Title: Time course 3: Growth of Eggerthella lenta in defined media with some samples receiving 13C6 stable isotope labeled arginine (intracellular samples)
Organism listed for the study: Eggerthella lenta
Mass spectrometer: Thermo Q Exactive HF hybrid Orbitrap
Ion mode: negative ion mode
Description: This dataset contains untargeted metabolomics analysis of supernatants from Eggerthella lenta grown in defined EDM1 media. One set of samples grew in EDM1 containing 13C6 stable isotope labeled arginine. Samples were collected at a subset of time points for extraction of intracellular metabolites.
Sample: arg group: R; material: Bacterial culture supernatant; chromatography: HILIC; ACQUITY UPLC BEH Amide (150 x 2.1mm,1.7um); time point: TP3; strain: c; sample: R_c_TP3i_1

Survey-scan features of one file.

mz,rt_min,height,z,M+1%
96.9522,10.48,1.6e4,-,-
115.8982,10.48,1.5e4,-,-
116.9961,10.48,1.4e4,-,-
146.9613,10.49,3.9e4,-,-
164.9272,10.49,1.5e4,-,-
248.9096,10.51,3.8e4,-,-
310.8799,10.51,2.2e4,-,-
174.9998,10.52,1.9e4,-,-
171.9318,10.53,1.6e4,-,-
99.9259,10.55,9.4e4,-,-
226.9277,10.55,8.1e4,-,-
304.9143,10.55,5.9e4,-,-
310.9313,10.55,2.3e4,-,-
326.8526,10.55,2.0e4,-,-
176.9603,10.55,1.9e4,-,-
316.8972,10.55,1.9e4,-,-
246.8866,10.55,1.7e4,-,-
96.9880,10.55,1.5e4,-,-
243.9178,10.55,1.3e4,-,-
176.9521,10.55,1.2e4,-,-
163.8974,10.56,4.0e4,-,-
178.9491,10.56,3.7e4,-,-
346.8866,10.56,1.2e4,-,-
174.9470,10.56,1.2e4,-,-
191.9464,10.57,3.1e4,-,-
129.9363,10.57,3.0e4,-,-
372.9018,10.57,2.2e4,-,-
118.0510,10.59,1.1e5,-,-
242.9436,10.59,5.9e4,-,-
378.8678,10.59,1.6e4,-,-
90.9879,10.60,4.7e4,-,-
223.9086,10.60,1.8e4,-,-
96.9714,10.60,1.5e4,-,-
165.8945,10.60,1.5e4,-,-
322.8871,10.60,1.4e4,-,-
146.9695,10.60,1.1e4,-,-
116.9209,10.63,5.9e4,-,-
320.8865,10.69,4.8e4,1,9
174.9475,10.69,1.1e4,-,-
91.0191,10.72,4.6e4,-,-
174.9974,10.72,1.9e4,-,-
61.9970,10.76,2.1e4,-,-
118.0510,10.81,1.0e5,-,-
146.9613,10.84,2.6e4,-,-
96.9714,10.84,1.2e4,-,-
117.0214,10.84,1.1e4,-,-
174.9152,10.85,1.5e4,-,-
90.9884,10.87,4.2e4,-,-
96.9525,10.87,1.4e4,-,-
111.0200,10.89,1.3e5,-,-
102.0197,10.89,1.0e5,-,-
98.0248,10.89,7.7e4,-,-
132.8679,10.91,1.5e5,-,-
394.8403,10.91,1.5e4,-,-
174.9993,10.91,1.5e4,-,-
117.0423,10.91,1.4e4,-,-
146.9981,10.91,1.3e4,-,-
96.9878,10.92,1.3e4,-,-
202.9291,10.95,4.3e4,-,-
116.9215,10.96,4.0e4,-,-
129.9363,10.99,2.7e4,-,-
335.8914,10.99,1.4e4,-,-
212.0188,10.99,1.4e4,-,-
146.9328,10.99,1.3e4,-,-
285.9087,11.00,4.0e4,-,-
116.9963,11.00,1.2e4,-,-
112.9638,11.00,1.1e4,-,-
192.9002,11.07,1.7e4,-,-
146.9337,11.15,1.4e4,-,-
118.0510,11.16,8.8e4,-,-
129.0558,11.19,9.2e4,-,-
146.9617,11.19,1.6e4,-,-
111.0201,11.23,1.2e5,-,-
129.9758,11.23,8.4e4,-,-
78.9591,11.23,8.0e4,-,-
113.0078,11.23,1.2e4,-,-
91.0201,11.27,4.7e4,-,-
61.9796,11.29,2.6e4,-,-
61.9976,11.29,2.2e4,-,-
130.0510,11.31,1.4e5,-,-
111.0201,11.31,1.4e5,-,-
102.0197,11.31,1.1e5,-,-
118.0510,11.31,1.0e5,-,-
98.0248,11.31,7.9e4,-,-
90.9879,11.31,4.8e4,-,-
87.0088,11.31,4.7e4,-,-
116.9960,11.31,1.4e4,-,-
96.9521,11.31,1.3e4,-,-
91.0193,11.39,4.2e4,-,-
115.9208,11.41,1.5e5,-,-
130.0510,11.41,1.2e5,-,-
75.0088,11.48,4.8e4,-,-
146.9986,11.48,1.7e4,-,-
117.0426,11.48,1.3e4,-,-
111.0201,11.49,1.3e5,-,-
118.0510,11.49,1.0e5,-,-
61.9974,11.49,2.5e4,-,-
113.0081,11.49,1.2e4,-,-
90.9876,11.54,4.8e4,-,-
117.0216,11.55,1.4e4,-,-
96.9711,11.55,1.3e4,-,-
134.8946,11.63,1.2e4,-,-
130.0510,11.67,1.7e5,-,-
116.9960,11.67,1.3e4,-,-
90.9884,11.68,4.1e4,-,-
146.9327,11.69,1.7e4,-,-
112.9630,11.69,1.2e4,-,-
207.9762,11.71,2.3e4,-,-
150.9829,11.71,1.3e4,-,-
129.0558,11.73,1.2e5,-,-
152.9786,11.73,4.5e4,-,-
212.1293,11.73,1.2e4,-,-
257.9547,11.76,1.3e4,-,-
117.0215,11.81,1.4e4,-,-
96.9871,11.81,1.2e4,-,-
130.0510,11.83,1.5e5,-,-
129.0558,11.83,1.1e5,-,-
118.0510,11.83,1.0e5,-,-
129.9758,11.83,9.4e4,-,-
146.9716,11.85,1.3e4,-,-
129.9758,11.93,9.3e4,-,-
61.9973,11.93,2.6e4,-,-
146.9985,11.93,2.2e4,-,-
91.0078,11.96,1.4e4,-,-
